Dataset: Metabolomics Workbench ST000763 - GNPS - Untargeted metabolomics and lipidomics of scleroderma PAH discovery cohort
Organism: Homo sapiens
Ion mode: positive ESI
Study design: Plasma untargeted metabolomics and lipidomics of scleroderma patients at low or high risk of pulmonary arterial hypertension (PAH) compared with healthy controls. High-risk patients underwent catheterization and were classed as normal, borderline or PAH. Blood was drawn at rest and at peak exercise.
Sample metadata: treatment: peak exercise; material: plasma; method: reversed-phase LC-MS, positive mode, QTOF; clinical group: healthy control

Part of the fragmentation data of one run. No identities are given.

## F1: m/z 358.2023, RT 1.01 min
strong (>30%): 256.9647 341.0918 358.2065
medium (5-30%): 59.0601 91.0567 98.9754 152.0590 182.0651 196.9202 205.0826 313.1421 341.1070
weak (<5%): 91.0487 100.1125 149.0280 173.1332 239.0700 317.0070

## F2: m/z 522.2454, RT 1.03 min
strong (>30%): 105.0724 449.1526 505.2211
medium (5-30%): 255.0160 260.9840 265.1025 337.0259 393.0705 393.0871 487.2113
weak (<5%): 119.0494 255.0334 487.1911 505.2461

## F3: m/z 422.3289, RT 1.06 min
strong (>30%): 85.0313 149.0253 211.2069 349.0936 359.3044 405.1601 405.3295
medium (5-30%): 100.1133 121.0953 127.1082 144.0985 156.1125 293.0232 293.0337 349.0755

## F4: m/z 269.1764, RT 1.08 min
strong (>30%): 98.9856 100.9897 269.1768
medium (5-30%): 82.9825 155.0437 156.0505 157.0509 212.1111 213.1145
weak (<5%): 57.0732 80.9736 80.9791 99.9900 100.0028 251.1968

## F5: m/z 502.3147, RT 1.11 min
strong (>30%): 88.0771 88.1130 119.0867 415.2112
medium (5-30%): 59.0665 133.0851 135.0781 169.1179 281.1394 361.2689 420.1896 457.2868 485.3222
weak (<5%): 91.0463 161.1323 415.1858 449.3658 457.2441

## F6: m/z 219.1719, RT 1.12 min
strong (>30%): 98.9763 219.1741
medium (5-30%): 54.9886 149.0962 158.9971 159.0317 189.1263 203.1437
weak (<5%): 71.9575 105.0699 119.0825 121.0978 133.0624 159.0836 161.1352 163.1102 174.1068 204.1515

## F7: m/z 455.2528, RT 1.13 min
strong (>30%): 59.0633 455.2528
medium (5-30%): 420.3248
weak (<5%): 100.1097 119.0850 334.9619 356.2149 377.3343 392.3419 394.9840 411.1648

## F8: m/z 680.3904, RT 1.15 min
strong (>30%): 267.1706 397.2026
medium (5-30%): 98.9843 119.0857 155.0472 211.1089 263.1302 284.1951 663.3063 680.3857
weak (<5%): 414.2111 414.2350 419.1653 581.3205 602.2710 620.1966 663.3840 663.4536

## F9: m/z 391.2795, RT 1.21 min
strong (>30%): 149.0234 391.2792
medium (5-30%): 167.0298 346.0183 350.1684 356.9557
weak (<5%): 84.0831 166.8619

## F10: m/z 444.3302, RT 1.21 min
strong (>30%): 315.1791 399.2524 427.2159 427.3000 444.3272
medium (5-30%): 119.0857 133.0660 133.0854 199.0730 277.2140 299.1631 371.1653 399.2108 426.3240
weak (<5%): 121.0690 135.0711 143.0088 391.3079

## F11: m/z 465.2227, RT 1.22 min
strong (>30%): 405.1725 465.2202
medium (5-30%): 391.1114 392.1103 448.1680
weak (<5%): 100.1154 119.0894 133.0675 162.0358 404.9848 405.0031 447.3542 447.3825

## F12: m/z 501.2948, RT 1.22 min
strong (>30%): 501.3009
medium (5-30%): 59.0640
weak (<5%): 100.1112 231.1012 419.1794

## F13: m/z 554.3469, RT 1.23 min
strong (>30%): 413.2662 554.3461
medium (5-30%): 100.1123 354.2796 455.2340 501.3938 519.4023 537.4301 542.3207
weak (<5%): 133.0626 211.2068 279.2240 455.2466 465.3748 494.3368 507.2517 536.2350 537.3933

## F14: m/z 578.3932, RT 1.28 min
strong (>30%): 520.3396
medium (5-30%): 184.0728 502.3287 578.3929
weak (<5%): 104.1085 451.1667 561.2749

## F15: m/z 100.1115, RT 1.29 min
strong (>30%): 55.0576 83.0875 100.1146
weak (<5%): 53.0424

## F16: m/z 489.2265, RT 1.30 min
strong (>30%): 59.0637 489.2266
medium (5-30%): 416.2138
weak (<5%): 133.0656 249.1030 279.1120 472.2611

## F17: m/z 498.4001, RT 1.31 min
strong (>30%): 327.2007 498.3997
medium (5-30%): 89.0617 100.1144 133.0878 184.0720 372.9725 399.2508 463.3010 481.3721
weak (<5%): 177.1125 185.0791 186.0831 199.0792 239.1494 299.1667 399.2082 417.3721

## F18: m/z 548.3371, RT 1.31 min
strong (>30%): 184.0737 548.3337
medium (5-30%): 449.1840 505.2317
weak (<5%): 59.0649 86.0976 100.1134 101.1244 125.0014 166.0615 243.0219 419.0539 419.0838 445.2293 475.1234 487.2213 531.1929 531.3718

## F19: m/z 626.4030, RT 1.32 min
strong (>30%): 626.4033
medium (5-30%): 113.0974 514.3165 527.3007 564.3021 568.3409
weak (<5%): 95.0885 100.1152 104.1127 184.0752 461.2055 503.1921 505.1908 507.2449 566.3058 573.4541 581.2682 609.4847

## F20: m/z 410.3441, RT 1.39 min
strong (>30%): 155.0109 239.1494 393.2411 393.3224 410.3450
medium (5-30%): 89.0616 133.0856 239.2368 267.1638 347.2979 350.1689 357.2803 375.2885
weak (<5%): 98.9845 177.1105 268.1685 291.2268 333.2750

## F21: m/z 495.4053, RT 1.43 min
strong (>30%): 267.1637 454.1609
medium (5-30%): 184.0679 312.2622 345.2910 435.1611 441.3732 450.3603 453.1476 459.3761 477.3791 477.3903 495.4044
weak (<5%): 57.0698 100.1130 143.1554 285.1763 435.3716

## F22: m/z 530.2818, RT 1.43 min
strong (>30%): 389.2691 530.2822
medium (5-30%): 100.1120 431.1735
weak (<5%): 83.0879 103.0383 119.0839 157.0492 203.1799 269.2250 330.2778 431.2054 470.1484 471.2451 477.3955 513.4256 518.3256 528.5813

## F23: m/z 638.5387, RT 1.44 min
strong (>30%): 638.5318
medium (5-30%): 100.1123 578.3810
weak (<5%): 184.0725 415.3205 518.2998 518.3569 518.3884 521.4241 534.2927 539.4201 557.4402 560.3702 567.4485 575.4631 578.3367 578.4092 636.4847

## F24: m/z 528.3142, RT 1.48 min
strong (>30%): 387.2894 528.3087
medium (5-30%): 356.2914 510.2976
weak (<5%): 59.0634 104.1045 145.1017 198.0471 213.1533 231.1709 313.2599 381.1821 383.1259 415.2205 427.1286 465.2894 510.2790 511.2695

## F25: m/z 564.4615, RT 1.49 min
strong (>30%): 119.0861 547.2678
medium (5-30%): 133.0643 279.1222 331.1455 413.1982
weak (<5%): 100.1128 129.0547 223.1680 235.1502 237.1648 251.1369 427.1757 515.3085 519.2267 529.2641 529.4352 534.2897

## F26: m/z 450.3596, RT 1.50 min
strong (>30%): 433.1561 450.3579
medium (5-30%): 100.1121 349.1759 351.2123 351.2784 397.2998 397.3208 433.2133
weak (<5%): 81.0700 85.0261 305.2508 306.1832 321.0257 369.3124 377.0874 377.1023 433.3614

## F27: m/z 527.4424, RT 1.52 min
strong (>30%): 510.3210 527.4427
medium (5-30%): 59.0641 100.1172 101.1100 113.0984 182.1175 184.0748 486.3046
weak (<5%): 97.0800 119.0965 312.1267

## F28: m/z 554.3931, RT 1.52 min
strong (>30%): 496.3396
medium (5-30%): 184.0732 478.3281 554.3936
weak (<5%): 104.1080

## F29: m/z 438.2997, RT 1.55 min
strong (>30%): 100.1135 438.2987
medium (5-30%): 385.3145 403.3194 421.3234
weak (<5%): 55.0590 83.0862 88.1150 145.1038 189.1270 239.1443 239.1556 361.2914 385.2990 421.3062 421.3583

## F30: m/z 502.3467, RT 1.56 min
strong (>30%): 443.2774 502.3473
medium (5-30%): 399.2460 485.2954 485.3421 485.3631
weak (<5%): 88.0769 88.1107 104.1073 131.0074 133.0873 161.0147 161.0217 189.1662 313.2767 319.2903 359.2059 405.3554

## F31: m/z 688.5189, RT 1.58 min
strong (>30%): 688.5151
medium (5-30%): 503.3063
weak (<5%): 89.0600 117.0924 133.0876 177.1115 221.1383 257.2465 265.1589 309.1930 415.2559 459.2827 505.3421 505.3579 629.3420 629.3708 671.4969 686.3455

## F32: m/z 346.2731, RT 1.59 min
strong (>30%): 98.9850 253.0004 329.0037 346.2777
medium (5-30%): 174.9925 176.9868 194.0249 251.0033 284.0183 293.1646 302.0274 329.0829 329.2629
weak (<5%): 80.9740 244.9133 256.0186 302.0479 328.0163

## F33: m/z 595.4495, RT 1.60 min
strong (>30%): 496.3385
medium (5-30%): 184.0726 478.3291
weak (<5%): 104.1087 432.1904 476.2060 479.2639 535.2911

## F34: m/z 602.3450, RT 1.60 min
strong (>30%): 602.3475
medium (5-30%): 100.1137 119.0860 416.2572 417.2580 503.2355 557.2971
weak (<5%): 89.0613 133.0873 134.0916 415.2521 437.2042 520.3125 520.3340 542.2408 542.3217 544.3361 585.4296

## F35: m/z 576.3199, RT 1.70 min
strong (>30%): 229.0018 435.1698 477.2166 576.3209
medium (5-30%): 100.1125 183.0409 379.1060 559.2950
weak (<5%): 117.0097 119.0865 147.0209 165.0300 271.0480 417.1571 425.2208 459.2499 513.3042

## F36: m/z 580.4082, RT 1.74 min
strong (>30%): 522.3564
medium (5-30%): 184.0732 504.3454 580.4089
weak (<5%): 104.1076

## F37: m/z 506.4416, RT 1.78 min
strong (>30%): 506.4415
medium (5-30%): 100.1136 415.2011 489.3442
weak (<5%): 83.0901 88.1137 239.1453 365.2997 488.3019 489.3692

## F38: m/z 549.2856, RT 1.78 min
strong (>30%): 549.2847
medium (5-30%): 59.0628 437.1920 490.2360
weak (<5%): 133.0654 162.9516 183.0424 184.0690 185.0825 228.9979 435.1581 435.1748 491.2108 493.2140 504.3472 532.1816 532.2686 547.5486

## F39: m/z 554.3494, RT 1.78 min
strong (>30%): 496.3408 554.3495
medium (5-30%): 100.1132 104.1058 184.0707 455.2427 457.1529 498.0851 513.2216
weak (<5%): 119.0838 237.1610 355.0760 409.2049 451.2148 457.1917 513.2086 519.3901 519.4223

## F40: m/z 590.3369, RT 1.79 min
strong (>30%): 435.1689 491.2311 590.3373
medium (5-30%): 100.1129 183.0425 229.0018 379.1070
weak (<5%): 147.0212 165.0311 417.1504 510.4245 534.2746

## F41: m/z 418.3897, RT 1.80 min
strong (>30%): 100.1140 418.3898
medium (5-30%): 83.0890 319.1649 345.2046 358.1757 377.1607 401.2177 401.3095
weak (<5%): 55.0569 88.1209 144.0616 159.0815 319.1918 335.2172 377.2372 401.2290 401.2530

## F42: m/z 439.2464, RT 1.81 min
strong (>30%): 319.1944 439.2486
medium (5-30%): 379.2178
weak (<5%): 107.0850 119.0857 133.0634 135.0787 149.0963 157.1003 159.1162 161.1317 207.1000 221.0850 263.1272 305.1840 320.1977

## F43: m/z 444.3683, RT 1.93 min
strong (>30%): 100.1124 444.3624
medium (5-30%): 83.0928 299.1682 315.1848 384.1969 384.2343 399.2315 399.2604 427.3063
weak (<5%): 83.0887 391.3607

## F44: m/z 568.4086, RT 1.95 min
strong (>30%): 510.3546
medium (5-30%): 184.0731 492.3426 568.4069
weak (<5%): 104.1074

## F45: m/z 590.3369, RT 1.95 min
strong (>30%): 435.1697 590.3320
medium (5-30%): 229.0014 491.2331 532.3339
weak (<5%): 59.0622 88.0755 88.1121 100.1123 147.0228 165.0292 183.0386 184.0720 379.1048 433.1570 447.1880 473.2625 573.4547

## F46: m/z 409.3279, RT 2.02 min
strong (>30%): 101.1114 149.0239 165.0855 175.1084 243.1684 392.3152
medium (5-30%): 151.0735 177.0871 251.1574

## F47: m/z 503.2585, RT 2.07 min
strong (>30%): 447.1799 503.2613
medium (5-30%): 83.0509 283.1050 313.1203 369.1760 447.1998
weak (<5%): 129.0619 443.2213

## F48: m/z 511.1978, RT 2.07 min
strong (>30%): 455.1316 511.1976
medium (5-30%): 184.0726
weak (<5%): 104.1083 124.9977 166.0588 185.0768 454.1153 493.3346 493.3598

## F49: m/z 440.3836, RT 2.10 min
strong (>30%): 240.1520 241.1544 423.3555 440.3826
medium (5-30%): 89.0609 133.0844 135.0931 239.1489 320.1946 405.3378
weak (<5%): 90.0656 100.1141 134.0900 177.1084 179.1115 279.2145 377.3407 422.3623

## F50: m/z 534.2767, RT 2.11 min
strong (>30%): 433.1534 534.2745
medium (5-30%): 244.9964 321.0285 377.0912
weak (<5%): 119.0862 147.1170 271.2027 335.1784 478.2043 489.2177

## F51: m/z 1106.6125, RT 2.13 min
strong (>30%): 576.3307
medium (5-30%): 531.2737 618.3587
weak (<5%): 119.0863 397.2057 575.3021 618.4731

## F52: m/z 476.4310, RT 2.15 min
strong (>30%): 295.1947 296.1982 476.4312
medium (5-30%): 100.1135 355.2152 356.2205 356.2561
weak (<5%): 83.0864 195.1212 314.2042 327.2494 355.2463 356.1554 416.2426 416.2697 416.2878 416.3108 459.2846

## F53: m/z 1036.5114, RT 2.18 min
strong (>30%): 531.2749 548.3012 1036.5066
medium (5-30%): 397.1983
weak (<5%): 119.0865 243.0978 263.1299 307.1189 411.1805 489.2088 489.2266 506.3542 532.2837 547.2750 976.4698

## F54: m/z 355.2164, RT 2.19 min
strong (>30%): 295.1944
medium (5-30%): 355.2148
weak (<5%): 98.9772 294.2572 313.2033

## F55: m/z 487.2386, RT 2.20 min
strong (>30%): 487.2359
medium (5-30%): 217.0987 235.1095 281.0710 430.0927 446.1211
weak (<5%): 149.0402 151.0481 151.0595 235.1305 485.6988

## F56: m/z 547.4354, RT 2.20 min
strong (>30%): 342.3081 488.2824
medium (5-30%): 146.9825 341.3067 487.2840 547.4279
weak (<5%): 59.0627 86.0988 147.9884 386.2603 443.3086 512.3730 530.2661 545.6222

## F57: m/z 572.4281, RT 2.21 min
strong (>30%): 572.4272
medium (5-30%): 59.0641 358.3484 531.1570 531.1805
weak (<5%): 184.0756 231.2062 266.2844 295.2053 373.2363 452.1821 452.3006 512.3101 512.3328 546.3616 554.3583 555.2126 555.4229

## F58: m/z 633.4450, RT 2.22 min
strong (>30%): 633.4509
medium (5-30%): 573.4149
weak (<5%): 100.1126 101.1125 119.0864 237.1600 355.2832 377.1997 533.2817 534.2905 591.4316 615.4324

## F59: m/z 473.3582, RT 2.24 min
strong (>30%): 473.3579
medium (5-30%): 59.0634 295.1951 353.1516 377.2039
weak (<5%): 59.0713 311.1737 335.1142 353.2375 353.2468 355.2178 355.2724 413.1947 417.1490

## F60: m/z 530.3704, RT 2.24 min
strong (>30%): 369.2250 471.3005 530.3747
medium (5-30%): 291.1776 327.2537 341.3061 363.1903 379.1873 485.2275 513.3413
weak (<5%): 104.1084 123.0830 133.0650 185.1002 201.0891 319.1570 361.1907 429.1633

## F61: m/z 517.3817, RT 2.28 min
strong (>30%): 405.1288 461.1873 517.3815
medium (5-30%): 223.0524 237.1461 239.1644 301.2126 303.2274 349.0596 349.1720 350.1881
weak (<5%): 133.0631 133.0688 151.0882 239.1496 271.2053 279.1169 297.1208

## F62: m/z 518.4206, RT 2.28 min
strong (>30%): 227.1269 245.1383 313.2806 377.0907 459.2565 483.3654 501.3739
medium (5-30%): 100.1175 406.1279 433.1479 461.1810 462.1801 462.2005 465.3788 483.3906 501.2007 501.2253 501.3961

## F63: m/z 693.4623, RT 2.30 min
strong (>30%): 693.4599
medium (5-30%): 184.0746 633.4390
weak (<5%): 100.1150 437.2201 505.3456 546.3372 546.3637 573.2731 615.4312 633.3188 648.4483 676.3503

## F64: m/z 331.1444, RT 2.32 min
strong (>30%): 220.1236 235.1486 331.1467
medium (5-30%): 91.0518 92.0629 98.9850 149.0264 150.0253 174.9914 176.9842 205.0991 225.0655 233.1326 236.1207 237.1663 252.9974 313.1366 314.1453

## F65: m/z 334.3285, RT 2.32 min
strong (>30%): 133.0665 245.2323 281.2445
medium (5-30%): 55.0619 133.0739 199.1684 213.0433 251.1897 281.2528 299.2610 317.2653
weak (<5%): 83.0880

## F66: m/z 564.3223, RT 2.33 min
strong (>30%): 331.1460 564.3251
medium (5-30%): 100.1115 220.1245 223.1491 235.1490 237.1676 465.2173 505.2560
weak (<5%): 104.1073 131.0837 225.0641 299.1126 313.1392 529.4212 547.2731 547.4349 562.5461

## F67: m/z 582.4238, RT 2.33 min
strong (>30%): 524.3715
medium (5-30%): 184.0733 506.3622 582.4246
weak (<5%): 104.1084

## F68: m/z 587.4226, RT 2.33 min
strong (>30%): 587.4290
medium (5-30%): 59.0629 282.2551 318.2747 373.2261 374.2327 570.4041
weak (<5%): 89.0632 133.0883 264.2436 281.2478 289.2308 299.2640 305.2329 305.2489 506.4321 551.4463 570.4563

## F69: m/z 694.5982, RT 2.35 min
strong (>30%): 694.6004
medium (5-30%): 100.1134 579.5357 634.4438
weak (<5%): 83.0867 184.0744 279.2343 297.2360 437.2194 506.3602 577.4858 595.4978 636.4213

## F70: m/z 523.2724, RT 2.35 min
strong (>30%): 403.2178 523.2721
medium (5-30%): 59.0634 211.0963 403.2002 505.4199

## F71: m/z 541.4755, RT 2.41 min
strong (>30%): 133.0858 327.2006 328.2057 524.4257
medium (5-30%): 89.0607 134.0895 177.1118 178.1148 506.4289
weak (<5%): 90.0634 221.1373 222.1414 239.1475 283.1759 284.1772 437.1844 488.4198

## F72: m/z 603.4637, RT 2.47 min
strong (>30%): 321.2094 603.4719
medium (5-30%): 100.1135 323.2806 433.1549 434.1618
weak (<5%): 101.1098 139.1290 322.2683 378.0914 395.1730 442.2621 483.1728 542.2261 543.1470 585.4728 585.5134 601.5504

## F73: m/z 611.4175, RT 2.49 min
strong (>30%): 611.4250
medium (5-30%): 524.3635 576.4656
weak (<5%): 100.1122 185.0743 219.1726 277.2137 278.2109 279.2242 348.1969 491.1628 526.2687 558.4479 558.4645 593.4508 594.4683 594.4886

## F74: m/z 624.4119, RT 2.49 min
strong (>30%): 624.4040
medium (5-30%): 59.0635 184.0750 399.3195 400.3195 400.3406 401.3314 419.3361 520.2836 564.1857 571.4706 589.3934 589.4224 589.4571
weak (<5%): 100.1094 561.2982 589.4913 607.4437
